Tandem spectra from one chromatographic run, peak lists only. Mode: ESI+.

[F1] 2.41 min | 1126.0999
+++ (over 20%): m/z 146.0606 188.0710 205.0970 206.1000 703.2462 922.0076
++ (5 to 20%): m/z 46.9315 118.0667 166.9283 190.1680 202.0532 203.1368 206.1224 207.1083 279.1126 297.0632 359.1255 394.1681 417.2157 440.2338 446.3190 526.2682 554.1157 584.2655 675.2545 718.1636 726.1495 797.9711 804.6672 905.3954 922.1230 922.9986 934.1995 944.0088 944.9661 977.3563

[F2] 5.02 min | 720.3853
+++ (over 20%): m/z 229.1546
++ (5 to 20%): m/z 104.0536 118.0948 120.0868 129.0638 145.0613 169.0953 175.1086 183.1480 187.1044 189.0896 214.1503 230.1520 257.7459 258.1418 286.1511 306.1945 309.1932 321.6513 333.6870 350.1268 352.1979 415.1983 455.6653 488.3047 551.2513 553.7744 555.3286 584.6119 594.3124 611.0405 649.7708 657.2917 691.4411 693.1776 706.3602

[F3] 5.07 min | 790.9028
+++ (over 20%): m/z 228.1380 325.0653 412.2868 466.3133 488.2979 489.3010
++ (5 to 20%): m/z 102.0771 117.1055 165.0564 197.1390 215.1383 217.1397 267.1329 295.1653 300.2000 326.0851 337.2512 343.1584 413.2057 427.2398 430.2937 431.3126 433.2224 471.3026 482.7729 505.2751 558.7597 561.3460 593.3055 617.2728 643.8314 652.3431 674.3577 694.9641 732.7490 737.9669

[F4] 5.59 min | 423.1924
+++ (over 20%): m/z 129.1023 172.0395 173.0443 190.0498
++ (5 to 20%): m/z 72.9498 86.0973 125.9997 136.9331 137.0774 139.0534 145.0591 161.1091 175.0562 185.1038 191.0559 209.1189 212.9422 235.0674 240.9708 254.9455 267.0972 268.1085 291.1255 291.1967 297.2282 303.1139 307.1975 320.2486 321.1204 343.0553 349.1197 355.2650 365.0913 367.1268 369.0368 386.2215

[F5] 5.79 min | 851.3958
+++ (over 20%): m/z 171.1116 437.1942 438.1972
++ (5 to 20%): m/z 119.0849 136.0795 143.1143 183.1185 184.0747 199.0861 200.1487 201.1333 203.0876 204.1071 215.1376 218.1424 245.0983 259.1201 264.2619 271.1733 302.1730 309.1129 338.1428 345.1937 346.2471 427.2477 439.2030 487.0096 508.2309 510.2854 511.2243 680.0519 682.3918 730.3666 764.9273 804.9724 808.6594

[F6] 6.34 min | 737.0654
+++ (over 20%): m/z 77.8759 86.0975 171.1254 184.0739 197.1361 249.1630 277.1560 312.8358 314.1509 319.3040 320.2307 327.2839 332.1647 337.2763 338.7500 403.1925 437.1897 438.1895 516.2780 518.2996 556.2748 569.3162 595.8306 598.4099 627.2842 669.3488 704.7820 734.5656 735.5589
++ (5 to 20%): m/z 155.0089 324.2021 356.2087 471.1945 492.0237 499.2567 560.2936

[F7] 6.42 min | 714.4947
+++ (over 20%): m/z 282.2807
++ (5 to 20%): m/z 85.0289 119.0872 155.0758 172.9584 211.2081 240.0997 247.2505 252.2684 279.0998 283.2834 300.2924 301.2924 302.3029 303.1395 303.1693 355.2378 415.2111 437.1909 437.2949 438.1984 567.2201
+ (up to 5%): m/z 120.0829 133.0347 152.9960 199.1845 204.0987 228.1789 243.9639 308.1842 347.1949 400.2341 410.3908 432.6599 435.1635 620.7050

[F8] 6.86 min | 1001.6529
+++ (over 20%): m/z 184.0727 480.3176 482.3560 522.3561 523.3600
++ (5 to 20%): m/z 136.0785 170.0712 198.0609 339.2917 414.1683 445.0269 455.2031 459.2574 460.2725 479.2673 496.3372 497.3457 504.3418 506.3058 518.3224 519.3253 522.4199 523.1450 523.2951 524.2776 524.3599 525.3693 544.1942 544.3367 549.3256 617.5144 656.6398 681.3693 778.1899 849.9697 957.5290

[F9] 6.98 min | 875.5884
+++ (over 20%): m/z 438.2974
++ (5 to 20%): m/z 104.1047 112.1238 129.1046 188.0799 198.0528 203.1826 233.1665 266.2863 267.2890 284.2996 285.3019 308.1530 316.2275 356.2127 369.1897 406.0655 420.2856 438.1560 439.3025 445.2799 470.8326 480.3434 488.3140 504.3377 508.4154 520.3351 522.3566 525.7770 530.3530 530.4197 544.3365 545.3380 590.4042 626.3043 663.8834

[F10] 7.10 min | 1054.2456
+++ (over 20%): m/z 358.1729
++ (5 to 20%): m/z 129.1090 138.0612 147.0819 263.1516 272.0972 322.1687 333.2444 342.1463 353.3518 359.1670 360.1768 471.2549 483.2095 486.2863 489.3156 506.3820 512.1913 518.3505 530.3588 538.5286 583.0176 584.3431 588.3527 664.2925 668.9835 756.4188 770.6228 773.4451 782.5827 825.3984 951.4494 955.5681 1048.4814 1052.1536 1052.2438

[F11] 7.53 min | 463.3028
+++ (over 20%): m/z 294.3152 312.3266 463.3036
++ (5 to 20%): m/z 98.9818 111.0423 199.0946 295.3192 407.4762 448.3151
+ (up to 5%): m/z 83.0862 93.0993 133.9764 141.0670 155.0128 176.0938 292.8882 370.2480

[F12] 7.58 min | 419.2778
+++ (over 20%): m/z 419.2779
++ (5 to 20%): m/z 106.0864 109.1050 111.0529 118.9433 119.0893 122.0703 125.9775 132.1033 134.0893 135.0419 135.0671 143.0669 145.1047 147.1110 151.0183 155.0701 159.0870 171.0653 177.0714 199.0988 213.1077 219.1716 229.0101 245.2045 264.2655 293.1372 300.1176 305.2115 359.2130 407.2401 416.9731 417.3548
+ (up to 5%): m/z 148.1229 223.0526 311.1683

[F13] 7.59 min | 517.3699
+++ (over 20%): m/z 517.3746
++ (5 to 20%): m/z 88.0375 90.0634 116.0667 118.0777 133.0601 154.0873 165.0948 175.1142 175.1562 189.1135 195.0070 198.1032 200.9222 202.9985 207.1202 208.1600 213.0902 219.1804 226.9796 265.2132 279.1532 307.1873 309.3336 315.1891 318.2279 334.9016 344.1646 344.3269 385.2613 386.1671 392.0841 454.2712 463.3917 473.3004 479.0810

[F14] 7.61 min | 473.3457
+++ (over 20%): m/z 473.3456
++ (5 to 20%): m/z 86.0944 98.9800 125.0977 140.9279 155.0882 159.0919 185.0768 234.1540 269.9572 378.3204
+ (up to 5%): m/z 100.0766 116.0667 118.0863 122.1032 123.0430 130.0505 133.0875 134.0916 138.0963 140.1008 163.0730 177.0740 195.9852 215.1379 225.0758 247.1131 251.2078 258.2785 262.0694 279.2328 305.0795 316.3300 366.0567 373.2993 415.2699

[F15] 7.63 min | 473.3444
+++ (over 20%): m/z 473.3436
++ (5 to 20%): m/z 91.0546 102.0551 116.0731 121.0645 121.1031 124.9955 130.0482 140.0656 157.9807 162.0592 173.0840 184.0734 190.1566 195.0597 201.0574 201.1307 208.1112 213.0757 225.0759 231.0919 265.1678 293.3004 301.1826 305.1281 318.3024 340.1384 341.1436 393.3446 401.0779 415.1566 426.4351 429.2928 441.3050 454.3051 470.4001

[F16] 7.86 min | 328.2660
+++ (over 20%): m/z 159.0687 328.2638
++ (5 to 20%): m/z 79.0521 119.0839 121.1002 160.0733 172.0761 173.0797 186.0911
+ (up to 5%): m/z 86.1083 95.0795 103.0353 120.0863 122.0350 126.1023 133.0943 149.1333 159.0918 161.1367 172.1280 174.0874 175.0535 176.0991 191.0794 200.1202 215.1290 223.9944 225.1830 227.1051 227.1740 256.1731 290.0511 316.0293 321.1918 326.2509 326.3760

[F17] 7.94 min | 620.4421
+++ (over 20%): m/z 321.2388 620.4432
++ (5 to 20%): m/z 89.9276 127.1157 133.0967 140.0703 175.1194 184.0965 186.0869 205.1082 233.9016 251.2298 266.1981 270.1761 275.1550 276.1357 277.2269 292.2362 300.2966 307.1244 311.2524 320.2523 322.2582 322.2888 323.2509 325.2160 335.2561 341.3014 348.2218 381.2840 502.3053 533.9904 573.4176 583.6423 584.3196 596.3163

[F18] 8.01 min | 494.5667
+++ (over 20%): m/z 494.5664
++ (5 to 20%): m/z 84.0856 101.0713 108.0422 119.0928 121.0663 125.0042 137.1331 142.0793 159.0165 173.0838 177.0886 181.0959 184.0765 185.0820 205.0567 205.0937 219.1094 227.2548 229.0022 233.0781 234.1902 239.1534 247.1315 267.2009 270.3163 279.1527 281.1357 292.2353 306.2329 311.2520 383.2695 414.3276 418.4472 462.3859 476.3213

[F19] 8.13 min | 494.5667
+++ (over 20%): m/z 494.5674
++ (5 to 20%): m/z 86.0603 100.0746 123.1134 139.0814 140.0674 141.1261 147.0843 149.0653 165.0614 178.1149 181.1307 209.1331 211.1098 220.1346 229.1647 239.1504 250.1563 251.2674 252.1031 254.1715 270.1040 270.3131 274.1570 277.2232 283.1692 318.9691 320.3338 322.3435 325.2276 331.1828 393.1589 408.4117 413.3516 457.8067 492.2837

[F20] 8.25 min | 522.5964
+++ (over 20%): m/z 522.5946
++ (5 to 20%): m/z 85.1004 95.0815 104.1096 138.1080 140.0702 169.0981 169.1575 178.1151 180.1023 184.0728 215.1087 217.1280 223.1326 232.1204 258.0144 258.1071 261.1209 264.2686 271.3176 285.1867 285.3009 293.2424 298.2710 305.2496 307.2080 315.2031 320.1953 335.2289 351.1882 376.1776 383.2233 395.3379 407.2078 518.6994 520.3305

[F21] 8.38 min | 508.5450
+++ (over 20%): m/z 508.5455
++ (5 to 20%): m/z 138.0575 143.1691 151.0378 161.0989 177.1083 178.0381 183.1321 184.0764 187.1540 197.0803 204.0930 222.0974 223.0969 226.0729 238.1525 254.2857 256.2634 264.2676 267.1394 270.3198 273.0918 282.3304 294.2507 297.1322 297.1836 298.2506 314.1839 331.2734 333.1719 342.2494 355.2227 371.4464 439.2674 448.3116 495.2212

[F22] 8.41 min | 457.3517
+++ (over 20%): m/z 457.3524
++ (5 to 20%): m/z 85.0271 96.0883 98.0972 101.0734 109.0676 109.1041 122.0549 132.1059 134.1169 135.0901 135.1133 136.0994 137.1286 164.0340 172.1099 174.1523 184.0718 184.1801 223.1119 224.0392 226.2494 230.2707 254.2891 261.1340 287.2012 295.0801 310.3553 321.3026 325.3131 349.3245 398.9667 410.4273 413.2511 436.4829 455.5091

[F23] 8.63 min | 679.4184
+++ (over 20%): m/z 637.3036 679.4186
++ (5 to 20%): m/z 148.0890 184.0744 268.1269 324.1897 581.2409 582.2451 677.3982
+ (up to 5%): m/z 91.0565 115.1498 127.0552 137.1426 163.1136 184.1019 185.1742 266.1754 267.1391 268.1737 269.1269 286.3119 290.3121 301.1721 321.2420 323.2002 325.2043 375.2837 376.2316 383.2583 393.0793 437.1662 437.2784 473.2370 526.1689 529.2924 577.9798

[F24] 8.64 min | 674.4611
+++ (over 20%): m/z 184.0722 267.1239 268.1244 323.1862 324.1886 415.1770 433.1855 471.2430 472.2381 489.2465 527.3017 528.3083
++ (5 to 20%): m/z 101.0634 124.0970 125.0013 138.0580 163.1157 219.1712 264.2676 285.1378 325.1925 376.2963 379.2527 380.2505 393.0872 416.1759 434.1862 470.9616 490.2584 545.3102 546.3094 547.3031 581.2392 581.3251 584.3677 638.3067

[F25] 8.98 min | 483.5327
+++ (over 20%): m/z 84.9996 85.0282 85.0456 86.0965 102.0792 117.1013 137.1356 139.1519 140.0648 144.0991 177.1640 184.0740 212.2409 226.2487 230.2542 240.2682 251.2379 254.2835 256.2900 275.1588 282.3149 285.2070 287.2383 304.2989 323.1796 339.1639 339.2774 370.3288 380.4539 421.4011 464.5258 465.5165 480.5062 480.5480 481.5545 483.5344

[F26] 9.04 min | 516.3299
+++ (over 20%): m/z 184.0740 202.1229 220.1324 248.1288 264.2696 266.1398 344.1824 404.2071 456.3085 516.3313
++ (5 to 20%): m/z 86.0946 118.0820 121.0686 132.1042 149.0613 165.1585 174.1311 175.1164 177.0766 177.1004 185.1524 186.0841 214.1301 221.1414 227.9357 230.1215 249.1303 267.1424 279.1994 303.1706 317.1739 332.1966 343.2858 370.1258 400.2435 457.3092

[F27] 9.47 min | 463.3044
+++ (over 20%): m/z 95.0893 111.0822 124.0837 127.0910 133.1012 141.0530 142.0652 151.0770 161.0561 161.0990 184.0736 192.1554 196.1104 214.2553 224.0997 225.0817 226.9914 242.2482 242.2892 264.2621 270.2838 270.3165 282.2803 283.2865 323.2473 331.2698 351.1820 351.2700 371.0021 407.1876 417.3358 447.3954 461.1390 461.3669 461.4165 463.2989

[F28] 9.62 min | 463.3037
+++ (over 20%): m/z 270.3132 351.1781 463.3048
++ (5 to 20%): m/z 95.0923 101.0714 102.0931 107.0820 109.0723 110.0684 119.0538 123.1134 124.0866 124.9954 126.9095 127.0708 130.1252 132.1064 141.0553 142.0273 184.0910 199.0722 228.2293 242.2500 242.2846 243.2131 251.1761 256.2669 270.2849 272.1039 317.2957 319.3065 360.4154 389.3412 409.9116 443.3639 461.3931

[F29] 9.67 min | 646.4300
+++ (over 20%): m/z 283.1207 320.1503 584.3934 644.4109 646.4283
++ (5 to 20%): m/z 93.0725 104.1055 135.1201 155.1105 161.1054 180.1156 217.1572 223.0987 223.1415 225.0757 226.9165 243.1821 260.9378 264.2694 266.7172 278.1518 293.1436 324.1127 331.2372 382.4492 446.2526 469.2765 474.2824 526.3876 534.3065 561.5580 584.4395 585.3940 587.4102 643.2948 644.5934

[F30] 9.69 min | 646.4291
+++ (over 20%): m/z 283.1159 586.4086 643.2955 644.4093 646.4279
++ (5 to 20%): m/z 69.0524 101.0588 124.0908 161.1344 165.0897 166.0975 191.1373 192.1582 205.0836 205.1196 223.0994 226.1238 234.1431 241.1072 252.1539 262.2514 280.1581 284.1505 296.1293 298.1647 315.2067 325.0906 331.3351 363.3501 468.3600 533.2984 535.3120 584.3912 587.4134 644.2993 644.4876

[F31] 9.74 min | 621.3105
+++ (over 20%): m/z 193.0397 223.0539 271.2052 279.1179 280.1541 335.1757 453.1221 454.1301 509.1874 510.1886 566.2452
++ (5 to 20%): m/z 81.0673 95.0854 104.1084 120.0820 161.1335 173.1310 213.1643 215.1449 227.0513 234.1463 235.1299 249.2299 251.1227 256.1308 262.1466 272.2069 297.1278 320.1476 345.2065 361.3445 434.2202 454.0676 565.2402 618.4937 621.3038

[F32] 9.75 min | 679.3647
+++ (over 20%): m/z 184.0741 279.1176 335.1788 453.1198 454.1227 509.1868 510.1888 565.2516 566.2479 621.3087 622.3162 677.4241
++ (5 to 20%): m/z 112.8406 135.8930 142.0960 143.0859 147.1157 175.0220 213.1249 213.1656 223.0534 241.2115 269.1511 273.2232 313.2773 333.1974 336.1752 353.1877 393.1552 397.0553 505.2797 507.2773 618.4069 643.2913 644.2941 675.5262

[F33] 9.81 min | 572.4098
+++ (over 20%): m/z 97.1062 101.0708 111.0488 118.0893 118.1102 121.0687 125.0622 125.1045 153.0536 155.0735 163.0775 165.0923 172.0709 179.0662 202.1251 203.1119 203.1402 208.0634 209.0789 225.0768 248.1266 249.1272 253.0695 266.1365 267.1429 288.1251 317.1863 400.2409 401.2547 413.2553 460.2616 461.2652 491.5218 512.3718 542.0966 570.4161

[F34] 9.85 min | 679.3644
+++ (over 20%): m/z 184.0763 223.0535 271.2052 279.1165 335.1794 453.1223 509.1852 510.1882 565.2490 566.2503 621.3112 622.3138 643.2912
++ (5 to 20%): m/z 141.0726 149.0251 186.0788 205.0469 215.1408 219.1480 241.1957 243.1750 264.2688 280.1135 286.3113 322.2619 413.2787 413.7766 433.1501 454.1359 477.3262 567.2595 623.3132 676.5416 677.4219 677.4477 677.4578

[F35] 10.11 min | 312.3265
+++ (over 20%): m/z 116.1068 312.3267
++ (5 to 20%): m/z 99.0433 100.0747 100.1165 102.0872 119.0518 123.0959 130.1231 136.1203 141.1263 147.1134 159.1196 165.1613 167.0134 175.0642 184.0723 184.1208 188.0720 200.0694 200.2015 229.1350 232.1327 234.0020 254.1528 255.1203 261.2624 269.1480 269.1871 269.3013
+ (up to 5%): m/z 126.0891 171.0658 209.0989 253.1176 256.1023 256.2582

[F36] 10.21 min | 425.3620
+++ (over 20%): m/z 324.3273 425.3629
++ (5 to 20%): m/z 55.0372 112.0439 121.1102 124.9999 131.0817 147.9052 163.1492 179.1752 183.0111 184.0695 185.0985 186.0978 198.2151 205.1339 205.2022 211.1331 224.0005 225.0937 235.2412 240.2648 254.2732 281.1627 291.2409 292.1100 311.2980 319.2997 331.3423 354.3057 371.3048 385.1754 394.2637 409.4653 422.3687 423.1370

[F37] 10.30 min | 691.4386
+++ (over 20%): m/z 184.0733 251.0923 269.1035 631.4127 688.4752 689.4799 691.4412
++ (5 to 20%): m/z 83.9510 99.0434 107.0509 124.0865 149.1021 160.9832 161.0973 205.0849 225.1059 252.0928 270.1104 280.1540 294.1455 307.1506 308.1579 314.1316 319.1792 326.1651 374.1547 402.2574 420.2719 456.5496 457.3017 519.3066 616.6862 630.8651 648.1116 682.9076 688.5737

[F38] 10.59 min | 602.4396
+++ (over 20%): m/z 207.0664 225.0759 433.2608 490.3110 545.3762 602.4334
++ (5 to 20%): m/z 86.0972 118.0905 124.0871 161.0577 165.0972 177.0834 179.0689 206.7940 208.1024 209.0795 224.0509 243.0836 263.1257 266.1265 269.1130 281.1365 299.1434 316.9876 322.1316 324.3452 355.2151 356.2198 357.2748 378.2002 406.2853 434.2494 493.2697 545.4563 599.6309 600.4169

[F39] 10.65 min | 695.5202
+++ (over 20%): m/z 101.0694 274.1410 292.1574 302.1379 320.1493 663.4514
++ (5 to 20%): m/z 115.0900 128.0789 145.0663 146.9856 149.1383 184.0991 189.0543 201.1222 207.0601 212.0613 246.1765 257.1346 258.2731 259.1620 274.2000 284.1255 303.1422 376.2117 377.2888 394.2279 395.2254 495.2480 498.3006 506.3466 528.3170 552.3260 607.3992 608.4006 640.4539 663.5709

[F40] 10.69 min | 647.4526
+++ (over 20%): m/z 423.2127 441.2856 535.3157 645.5224 647.4506
++ (5 to 20%): m/z 148.0454 149.1285 152.1195 199.0694 214.1156 247.2505 252.0969 252.2611 253.0826 262.2632 264.2660 265.1579 280.2704 283.2931 291.1627 291.2950 309.1166 315.1536 321.2133 378.2506 403.2341 439.3215 457.2881 480.2734 482.5370 486.2469 518.3597 536.3314 583.1762 645.4211 645.4608

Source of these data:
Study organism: Pseudomonas aeruginosa group
Instrument: maXis
Sample: health: cystic fibrosis; material: sputum (uncultured)
Project: WinCF pH Experiments
Accession: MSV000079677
